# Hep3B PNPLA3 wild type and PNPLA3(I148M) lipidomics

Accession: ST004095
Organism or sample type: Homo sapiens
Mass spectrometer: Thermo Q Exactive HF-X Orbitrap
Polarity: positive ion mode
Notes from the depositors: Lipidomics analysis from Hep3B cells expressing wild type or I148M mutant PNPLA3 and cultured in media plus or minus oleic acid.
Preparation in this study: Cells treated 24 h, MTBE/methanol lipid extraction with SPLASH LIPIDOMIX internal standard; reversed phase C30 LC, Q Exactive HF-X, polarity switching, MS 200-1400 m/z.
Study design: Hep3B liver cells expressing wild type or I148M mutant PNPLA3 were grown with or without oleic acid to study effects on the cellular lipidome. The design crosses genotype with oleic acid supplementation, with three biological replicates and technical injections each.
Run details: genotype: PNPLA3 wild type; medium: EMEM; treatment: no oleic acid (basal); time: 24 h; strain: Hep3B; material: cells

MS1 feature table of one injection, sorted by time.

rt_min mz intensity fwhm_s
13.79 603.535 5.0e5 7
13.80 771.636 1.3e6 20
13.80 1323.851 5.9e5 6
13.80 922.636 5.5e5 5
13.80 1263.830 5.4e5 7
13.82 747.678 8.6e5 26
13.83 1136.766 9.9e5 7
13.85 684.611 9.5e5 60
13.87 804.575 1.1e6 24
13.87 438.379 7.3e5 48
13.88 794.606 4.6e6 18
13.88 847.690 9.5e5 12
13.88 890.636 8.0e5 7
13.88 708.609 7.2e5 60
13.89 719.650 7.3e5 58
13.89 1128.738 5.6e5 6
13.89 971.723 5.3e5 6
13.89 970.719 5.2e5 7
13.91 820.622 4.4e6 25
13.91 778.575 2.8e6 9
13.91 1106.756 2.0e6 7
13.91 550.555 1.4e6 7
13.91 641.549 6.5e5 7
13.91 352.246 6.0e5 37
13.91 1124.786 5.7e5 5
13.92 824.616 6.0e6 16
13.92 631.470 3.9e6 7
13.92 1181.040 2.3e6 5
13.92 842.591 2.1e6 11
13.92 610.585 1.9e6 6
13.92 604.506 1.0e6 7
13.92 868.607 8.7e5 13
13.92 530.529 5.5e5 6
13.92 1154.075 5.0e5 4
13.94 313.274 1.8e6 7
13.94 1207.997 1.7e6 7
13.94 575.503 1.5e6 7
13.94 1207.055 1.2e6 6
13.94 658.596 6.7e5 31
13.96 337.273 2.8e6 6
13.96 1234.018 2.1e6 6
13.96 1279.825 5.0e5 5
13.97 339.289 1.7e6 7
13.99 657.485 4.2e6 8
13.99 601.519 1.3e6 8
13.99 730.682 8.8e5 18
13.99 619.530 6.3e5 7
13.99 290.269 5.7e5 28
14.00 1260.034 9.5e5 7
14.00 663.567 6.5e5 7
14.00 275.277 5.0e5 31
14.02 665.655 2.0e6 75
14.02 1237.815 9.4e5 6
14.02 668.617 9.3e5 63
14.02 725.687 6.0e5 27
14.02 742.572 5.3e5 26
14.05 274.274 2.1e6 56
14.05 707.605 1.3e6 34
14.05 1005.856 1.1e6 35
14.06 745.656 3.7e6 26
14.06 729.661 1.9e6 23
14.06 731.688 5.8e5 11
14.08 723.602 3.1e6 32
14.08 667.613 1.7e6 69
14.08 1027.913 1.3e6 30
14.08 1011.906 1.0e6 18
14.08 271.151 7.2e5 17
14.08 700.607 6.2e5 61
14.09 824.662 7.5e5 7
14.09 683.657 7.3e5 44
14.09 830.592 6.0e5 16
14.09 944.703 5.0e5 9
14.11 452.394 6.1e5 60
14.13 686.573 3.2e6 9
14.13 691.527 2.6e6 8
14.13 818.566 2.5e6 8
14.13 768.588 1.5e6 27
14.13 707.498 1.3e6 8
14.13 641.598 9.7e5 15
14.13 658.624 9.4e5 7
14.13 665.512 7.3e5 15
14.13 468.390 7.3e5 38
14.14 655.566 1.8e6 7
14.14 640.563 8.7e5 7
14.14 717.613 5.9e5 57
14.16 772.621 2.7e6 23
14.16 1566.148 9.0e5 6
14.16 828.637 8.9e5 29
14.16 600.572 7.5e5 5
14.16 618.582 6.1e5 7
14.16 384.326 5.2e5 49
14.17 717.543 1.1e6 9
14.17 369.351 9.7e5 8
14.17 910.634 8.9e5 8
14.19 712.587 1.8e6 6
14.19 814.532 7.8e5 5
14.19 866.201 6.1e5 9
14.19 733.517 5.1e5 6
14.19 1582.178 5.0e5 6
14.20 792.551 5.5e6 6
14.20 629.550 5.2e6 6
14.20 826.631 5.0e6 30
14.20 1353.862 3.8e6 5
14.20 860.614 2.1e6 11
14.20 1540.132 1.9e6 5
14.20 1370.888 1.8e6 6
14.20 1375.843 1.1e6 5
14.20 732.589 8.6e5 22
14.20 758.606 8.5e5 13
14.20 868.201 7.3e5 9
14.20 633.581 6.3e5 8
14.22 796.621 5.9e6 13
14.22 888.647 4.1e6 13
14.22 807.635 3.8e6 11
14.22 890.662 3.1e6 16
14.22 1120.772 1.2e6 7
14.22 852.647 9.8e5 29
14.22 1026.676 6.6e5 6
14.23 1558.178 9.8e5 8
14.23 704.630 7.0e5 48
14.23 818.603 6.0e5 9
14.25 614.548 1.6e6 6
14.25 661.559 5.0e5 6
14.26 797.624 2.8e6 13
14.26 782.652 5.9e5 4
14.28 592.566 2.4e6 7
14.28 574.556 2.2e6 7
14.28 849.616 7.6e5 15
14.28 783.655 5.6e5 8
14.29 781.620 2.8e6 9
14.29 822.637 2.2e6 13
14.29 660.556 1.3e6 14
14.30 862.631 4.1e6 11
14.30 878.585 1.3e6 8
14.30 798.628 8.7e5 14
14.30 946.571 8.7e5 16
14.30 872.616 8.6e5 11
14.30 853.649 8.5e5 7
14.30 886.628 8.3e5 11
14.32 610.540 4.0e6 6
14.32 626.514 1.4e6 7
14.32 1198.089 1.3e6 3
14.32 1425.163 7.7e5 4
14.32 811.099 6.5e5 9
14.32 645.497 5.6e5 11
14.33 820.584 6.3e6 7
14.33 605.584 4.7e6 6
14.33 1398.148 2.7e6 6
14.33 636.556 2.7e6 7
14.33 299.258 1.6e6 6
14.33 570.547 1.5e6 6
14.33 346.333 1.5e6 6
14.33 938.675 1.2e6 9
14.33 716.553 8.8e5 42
14.33 1600.221 7.0e5 5
14.33 619.529 6.4e5 6
14.33 1572.189 6.0e5 8
14.35 826.573 4.2e6 31
14.35 662.572 2.0e6 9
14.35 852.586 1.5e6 7
14.35 800.554 1.5e6 10
14.35 814.705 1.5e6 12
14.35 1372.132 1.2e6 5
14.35 1611.207 1.1e6 7
14.35 1584.189 9.2e5 11
14.35 313.273 8.4e5 11
14.35 778.615 7.9e5 7
14.35 844.582 7.7e5 5
14.36 814.720 2.0e6 12
14.36 763.639 1.7e6 9
14.36 1586.205 1.1e6 10
14.36 818.643 1.0e6 19
14.36 806.637 8.2e5 7
14.36 872.567 6.8e5 9
14.36 203.659 5.1e5 12
14.38 1602.239 2.3e6 15
14.38 756.635 2.0e6 7
14.38 579.534 1.1e6 8
14.38 1392.108 7.8e5 9
14.38 1524.190 7.3e5 5
14.38 203.654 6.5e5 12
14.39 812.708 4.9e5 6
14.41 817.641 6.8e6 17
14.41 833.651 5.5e6 25
14.41 762.636 3.2e6 9
14.42 789.686 3.7e6 19
14.42 1550.210 3.0e6 12
14.42 631.565 2.9e6 11
14.42 788.726 2.7e6 12
14.42 1603.244 2.4e6 15
14.42 1518.146 1.9e6 7
14.42 794.567 1.9e6 12
14.42 796.148 1.7e6 19
14.42 598.540 1.1e6 10
14.42 756.480 1.0e6 17
14.42 821.472 9.7e5 23
14.42 1598.206 8.9e5 21
14.42 807.874 7.7e5 8
14.42 798.092 6.8e5 20
14.42 302.790 6.8e5 22
14.42 858.668 6.7e5 15
14.42 818.472 5.6e5 8
14.44 1391.105 1.1e6 6
14.44 1587.209 8.9e5 10
14.45 1576.226 5.1e6 20
14.45 1560.193 3.6e6 13
14.45 783.172 1.6e6 18
14.45 788.480 1.3e6 12
14.45 624.555 1.2e6 9
14.45 768.793 9.4e5 12
14.47 795.133 3.2e6 13
14.47 214.453 2.0e6 21
14.47 1417.120 6.6e5 9
14.48 1508.162 3.0e6 11
14.48 827.575 2.0e6 32
14.48 752.570 1.6e6 6
14.48 788.214 1.2e6 19
14.48 830.522 8.3e5 6
14.48 830.649 8.2e5 6
14.48 541.450 5.3e5 22
14.50 782.178 3.2e6 13
14.50 808.666 2.4e6 7
14.50 1556.162 2.1e6 8
14.50 740.639 1.3e6 10
14.50 1514.114 1.1e6 5
14.50 659.512 8.3e5 15
14.50 1558.242 6.7e5 9
14.53 214.456 1.4e6 5
14.53 1568.163 1.3e6 5
14.53 784.522 6.2e5 12
14.54 1337.867 5.7e6 7
14.54 1354.894 3.7e6 7
14.54 818.591 2.9e6 30
14.54 1359.848 2.6e6 6
14.54 778.576 1.4e6 9
14.54 659.597 9.3e5 9
14.54 936.652 7.4e5 6
14.56 800.108 1.1e6 17
14.56 1610.210 1.1e6 9
14.56 1599.204 9.4e5 10
14.56 790.536 8.4e5 11
14.56 681.581 8.1e5 7
14.56 872.567 8.1e5 13
14.56 789.214 5.0e5 4
14.57 788.684 3.4e6 7
14.57 806.568 9.6e5 14
14.57 835.658 5.5e5 9
14.57 1572.187 5.4e5 5
14.59 1172.764 1.3e6 4
14.59 858.670 7.5e5 19
14.59 806.638 6.3e5 12
14.59 809.587 6.2e5 29
14.60 892.607 1.7e6 12
14.60 811.101 1.2e6 6
14.60 859.251 7.2e5 12
14.62 848.616 2.9e6 9
14.62 828.575 1.3e6 29
14.62 736.576 5.8e5 15
14.63 832.654 3.0e6 21
14.63 782.181 2.2e6 4
14.63 819.594 1.3e6 25
14.63 626.587 7.3e5 5
14.63 644.598 6.9e5 7
14.63 861.249 5.7e5 8
14.65 946.573 7.9e5 17
14.65 788.777 6.8e5 8
14.65 879.589 6.5e5 8
14.65 807.876 5.3e5 13
14.66 860.252 6.5e5 11
14.66 758.222 5.5e5 36
14.68 780.552 5.3e5 48
14.69 565.567 6.2e6 21
14.69 766.574 1.2e6 5
14.69 805.636 6.2e5 8
14.69 788.433 6.0e5 9
14.72 795.122 9.4e5 13
14.72 615.487 7.2e5 149
14.72 1584.196 5.7e5 6
14.73 807.635 4.3e6 12
14.73 782.653 1.9e6 7
14.73 655.565 7.6e5 7
14.75 1311.851 3.4e6 7
14.75 1328.878 2.2e6 7
14.75 842.654 1.8e6 31
14.75 891.666 1.0e6 31
14.75 707.541 5.3e5 55
14.76 1333.834 1.4e6 7
14.76 662.572 1.4e6 12
14.78 1000.902 8.1e5 134
14.78 636.556 5.5e5 9
14.80 988.730 2.0e6 8
14.80 844.607 1.9e6 31
14.80 1124.765 8.1e5 9
14.80 667.528 7.9e5 11
14.80 712.586 5.8e5 5
14.80 641.512 5.6e5 6
14.82 1010.710 5.2e5 8
14.85 845.610 1.1e6 18
14.85 1028.921 8.8e5 24
14.85 734.606 5.9e5 26
14.87 691.527 5.4e6 6
14.87 707.500 2.7e6 6
14.87 600.468 1.1e6 392
14.87 778.624 8.4e5 21
14.87 669.545 8.0e5 5
14.87 713.583 6.2e5 6
14.87 629.504 4.9e5 82
14.89 341.305 1.0e6 6
14.90 731.686 5.5e5 26
14.92 723.602 3.4e6 28
14.93 860.615 9.0e5 20
14.93 780.590 5.2e5 7
14.95 776.616 5.7e6 26
14.95 707.605 1.4e6 29
14.95 654.580 1.4e6 5
14.95 831.694 1.2e6 16
14.95 614.587 7.6e5 6
14.96 1151.814 2.9e6 7
14.96 1156.770 1.9e6 7
14.96 729.661 1.7e6 24
14.96 227.070 1.3e6 321
14.96 1005.856 1.0e6 24
14.96 632.598 9.1e5 6
14.96 868.606 6.6e5 16
14.96 630.618 6.4e5 6
14.98 1116.777 6.6e5 7
14.99 688.587 4.3e6 7
14.99 745.656 3.5e6 26
14.99 693.543 3.3e6 7
14.99 671.561 8.0e5 5
15.01 709.517 1.5e6 7
15.01 1027.913 1.1e6 24
15.01 730.682 7.6e5 18
15.02 761.650 1.6e6 22
15.02 747.681 7.3e5 22
15.02 818.647 6.8e5 7
15.04 821.651 2.2e6 11
15.04 746.663 1.5e6 23
15.04 796.665 1.3e6 7
15.04 631.566 1.2e6 9
15.04 735.532 9.2e5 5
15.04 828.693 7.2e5 7
15.04 271.152 7.1e5 26
15.05 714.603 3.5e6 7
15.05 719.559 2.4e6 6
15.05 794.568 1.4e6 9
15.05 697.577 6.1e5 7
15.07 802.677 1.2e6 19
15.07 823.640 1.1e6 21
15.10 1354.894 1.3e6 6
15.10 800.617 6.6e5 9
15.12 822.638 2.5e6 20
15.12 829.683 1.9e6 8
15.12 1337.866 1.7e6 7
15.12 1180.776 5.7e5 12
15.13 607.470 4.1e6 7
15.13 1281.841 3.8e6 7
15.13 1201.992 1.3e6 7
15.13 644.494 1.1e6 218
15.13 668.617 1.1e6 47
15.13 848.613 9.1e5 9
15.13 834.603 7.7e5 11
15.13 1303.822 5.3e5 6
15.15 1160.002 5.8e6 6
15.15 1155.047 2.7e6 5
15.15 1150.783 2.7e6 7
15.15 723.510 7.7e5 15
15.15 214.452 7.0e5 14
15.15 1175.976 5.4e5 6
15.15 650.572 5.2e5 7
15.16 512.416 1.0e6 286
15.16 569.514 7.1e5 6
15.17 1125.799 3.2e6 6
15.17 274.274 3.0e6 62
15.17 614.484 1.7e6 388
15.17 540.447 1.2e6 328
15.17 679.482 1.0e6 9
15.17 214.448 7.1e5 12
15.19 619.518 2.8e6 10
15.19 595.530 2.7e6 9
15.19 1130.754 1.8e6 7
15.19 680.481 1.4e6 27
15.19 1228.008 1.2e6 10
15.19 604.601 9.3e5 7
15.19 1090.761 8.8e5 8
15.21 1233.094 4.4e6 7
15.21 663.454 2.9e6 27
15.21 688.587 2.6e6 7
15.21 570.457 2.1e6 310
15.21 688.521 8.4e5 114
15.21 676.587 5.8e5 11
15.22 621.545 2.5e6 8
15.22 367.321 1.1e6 7
15.22 1254.023 1.0e6 7
15.22 265.253 7.2e5 10
15.22 527.435 7.0e5 73
15.24 1259.109 2.2e6 7
15.24 756.590 5.7e5 9
15.24 713.656 5.2e5 47
15.25 1264.065 5.1e6 5
